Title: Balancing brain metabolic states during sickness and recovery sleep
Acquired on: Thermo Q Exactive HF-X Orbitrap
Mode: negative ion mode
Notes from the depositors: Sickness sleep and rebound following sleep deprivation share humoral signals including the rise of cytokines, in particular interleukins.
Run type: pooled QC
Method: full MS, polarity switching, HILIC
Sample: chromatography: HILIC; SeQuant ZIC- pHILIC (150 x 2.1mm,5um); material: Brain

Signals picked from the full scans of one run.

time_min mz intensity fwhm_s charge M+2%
5.98 122.036 9.7e5 8 - -
5.98 159.068 9.0e5 10 - -
5.98 120.057 8.9e5 9 - -
5.98 147.068 8.2e5 14 - -
5.98 145.052 7.9e5 15 - -
5.98 124.051 7.7e5 7 - -
5.98 175.062 7.6e5 14 - -
5.98 173.083 7.0e5 9 - -
5.98 177.078 6.1e5 14 - -
5.98 150.067 6.1e5 9 - -
5.98 118.041 5.9e5 9 - -
5.98 105.046 5.8e5 6 - -
5.98 172.063 5.4e5 10 - -
5.98 158.072 5.2e5 12 - -
5.98 108.020 5.1e5 8 - -
5.98 186.078 5.0e5 10 - -
5.98 133.041 4.3e5 9 - -
5.98 144.057 4.1e5 14 - -
5.98 189.078 4.1e5 8 - -
5.98 146.072 4.1e5 14 - -
5.98 202.073 4.0e5 10 - -
5.98 160.052 3.6e5 14 - -
5.98 121.041 3.5e5 8 - -
5.98 161.047 3.4e5 9 - -
5.98 225.089 3.3e5 12 - -
5.98 214.073 3.3e5 12 - -
5.98 187.062 3.2e5 8 - -
5.98 164.046 3.1e5 14 - -
5.98 125.036 3.1e5 8 - -
5.98 173.046 3.0e5 8 - -
6.01 93.034 3.8e6 6 - -
6.01 85.029 1.1e6 9 - -
6.01 264.109 4.5e5 16 - -
6.01 136.101 4.4e5 15 - -
6.01 116.072 4.2e5 19 - -
6.03 169.098 1.1e6 84 1 -
6.03 174.957 5.2e5 27 - -
6.03 178.072 4.8e5 18 - -
6.03 270.102 3.3e5 23 - -
6.05 155.046 4.9e5 28 - -
6.07 101.061 4.2e6 11 - -
6.07 84.009 1.1e6 19 1 -
6.07 123.022 6.3e5 18 - -
6.07 94.990 3.8e5 17 - -
6.07 202.108 3.4e5 19 - -
6.09 143.108 3.4e6 65 - -
6.09 147.030 7.4e5 8 - -
6.11 138.020 3.6e6 20 - -
6.13 95.980 7.9e5 5 - -
6.15 111.009 9.9e5 87 - -
6.15 173.009 7.2e5 14 - -
6.15 151.026 5.8e5 3 - -
6.16 157.123 4.2e6 11 - -
6.16 102.056 7.1e5 129 - -
6.16 168.050 6.1e5 45 1 -
6.16 172.958 4.7e5 61 - -
6.20 171.139 1.5e6 103 - -
6.22 174.957 6.4e5 10 - -
6.22 87.009 5.2e5 8 - -
6.24 106.041 3.0e6 5 - -
6.24 109.041 2.4e6 5 - -
6.24 121.052 2.0e6 5 - -
6.24 132.057 1.8e6 5 - -
6.24 83.025 1.5e6 5 - -
6.24 148.052 1.1e6 6 - -
6.24 163.062 1.1e6 6 - -
6.24 122.036 9.9e5 6 - -
6.24 136.052 9.7e5 6 - -
6.24 82.041 9.2e5 5 - -
6.24 131.036 8.6e5 7 - -
6.24 91.030 8.0e5 6 - -
6.24 133.052 7.7e5 8 - -
6.24 134.036 7.6e5 6 - -
6.24 124.052 7.4e5 5 - -
6.24 108.020 6.9e5 5 - -
6.24 150.067 6.7e5 6 - -
6.24 120.057 6.5e5 6 - -
6.24 159.067 6.2e5 5 - -
6.24 173.083 4.7e5 6 - -
6.24 118.041 3.9e5 9 - -
6.24 110.036 3.3e5 6 - -
6.24 149.047 3.1e5 10 - -
6.24 111.056 3.0e5 6 - -
6.24 95.025 2.9e5 6 - -
6.24 189.078 2.9e5 5 - -
6.24 125.036 2.9e5 6 - -
6.26 93.001 7.1e5 117 - -
6.26 78.959 4.0e5 167 - -
6.28 157.123 4.3e6 6 - -
6.28 135.031 2.6e6 7 1 14
6.28 169.098 7.8e5 59 - -
6.28 535.155 5.5e5 8 1 -
6.28 268.071 4.5e5 11 - -
6.28 449.025 4.4e5 12 1 -
6.28 254.015 3.4e5 32 - -
6.30 478.161 9.0e5 14 1 5
6.30 170.997 7.8e5 17 - -
6.31 123.022 5.8e5 7 - -
6.33 129.092 2.6e6 66 - -
6.35 87.045 3.3e6 89 - -
6.35 95.980 9.3e5 16 - -
6.35 76.970 8.8e5 33 - -
6.35 391.065 5.2e5 26 1 -
6.37 157.123 4.4e6 9 - -
6.37 93.035 4.0e6 53 - -
6.37 143.108 3.2e6 9 - -
6.37 170.997 9.7e5 49 - -
6.37 123.022 6.2e5 8 - -
6.39 115.040 9.1e5 11 - -
6.41 154.058 2.4e6 6 - -
6.41 107.036 1.5e6 5 - -
6.41 121.052 9.4e5 7 - -
6.41 132.057 7.5e5 5 - -
6.41 136.052 5.7e5 7 - -
6.41 148.052 5.6e5 7 - -
6.41 82.041 4.6e5 6 - -
6.41 134.036 3.4e5 7 - -
6.45 200.041 6.2e5 32 - -
6.45 350.109 3.1e5 27 1 -
6.47 115.076 4.5e6 7 - -
6.47 138.020 3.4e6 15 - -
6.47 143.108 3.2e6 17 - -
6.47 129.092 2.4e6 14 - -
6.47 96.970 2.4e6 14 - -
6.47 171.139 1.6e6 33 - -
6.47 173.009 1.5e6 23 - -
6.47 147.030 1.3e6 23 - -
6.47 101.024 7.7e5 153 - -
6.48 128.035 2.3e6 27 - -
6.48 152.996 9.7e5 24 - -
6.48 390.134 5.8e5 8 1 -
6.48 94.990 3.4e5 7 - -
6.50 148.044 2.4e6 14 1 5
6.50 163.061 1.7e6 11 1 -
6.50 87.009 8.2e5 18 - -
6.50 196.065 5.0e5 5 - -
6.50 105.019 4.3e5 38 - -
6.50 123.902 4.3e5 25 - -
6.52 154.058 4.5e6 12 - -
6.52 157.123 4.2e6 26 - -
6.52 208.986 1.1e6 6 - -
6.54 174.957 1.0e6 19 - -
6.58 196.065 1.0e6 5 - -
6.60 115.076 4.3e6 12 - -
6.60 73.029 2.0e6 18 - -
6.60 89.024 1.6e6 12 - -
6.60 152.996 9.0e5 8 - -
6.62 121.029 4.2e6 37 - -
6.62 95.980 1.0e6 59 - -
6.62 372.971 9.8e5 76 - -
6.62 123.022 6.6e5 21 - -
6.62 222.098 5.2e5 12 - -
6.63 98.967 4.2e6 7 - -
6.63 101.061 4.1e6 12 - -
6.63 147.030 1.6e6 9 - -
6.63 76.970 7.9e5 6 - -
6.63 173.057 4.5e5 17 - -
6.63 226.012 4.0e5 11 - -
6.65 115.040 8.8e5 36 - -
6.65 258.075 5.0e5 14 1 35
6.67 115.076 4.5e6 8 - -
6.67 174.957 1.1e6 8 - -
6.69 135.030 3.9e6 12 - -
6.71 96.977 5.9e5 6 - -
6.73 129.092 2.1e6 6 - -
6.73 84.009 9.8e5 10 - -
6.73 87.009 9.3e5 12 - -
6.73 210.932 8.8e5 10 - -
6.73 226.012 5.4e5 6 - -
6.73 489.239 3.7e5 9 1 -
6.77 101.061 4.0e6 10 - -
6.77 196.065 2.3e6 11 - -
6.77 165.019 1.6e6 28 1 -
6.79 147.030 2.1e6 6 - -
6.79 76.970 8.3e5 16 - -
6.80 143.108 3.0e6 15 - -
6.80 129.092 2.3e6 6 - -
6.80 187.098 1.0e6 8 1 -
6.80 92.928 1.0e6 10 - -
6.80 93.045 3.3e5 8 - -
6.84 203.083 3.3e6 9 1 5
6.84 210.932 1.1e6 7 - -
6.86 142.998 1.0e6 15 - -
6.86 123.022 5.1e5 29 - -
6.88 242.078 1.5e6 10 1 -
6.88 87.009 1.4e6 9 - -
6.88 278.055 1.1e6 10 1 30
6.88 145.014 7.1e5 20 - -
6.90 91.022 4.4e6 6 - -
6.90 196.065 2.6e6 8 - -
6.90 94.990 3.9e5 23 - -
6.92 181.029 1.1e6 5 - -
6.92 136.033 1.0e6 9 - -
6.92 239.004 8.1e5 10 - -
6.92 316.981 4.4e5 11 - -
6.94 96.977 7.5e5 8 - -
6.95 115.076 4.2e6 5 - -
6.95 157.123 3.9e6 8 - -
6.95 138.020 3.3e6 12 - -
6.95 243.062 2.8e6 10 1 -
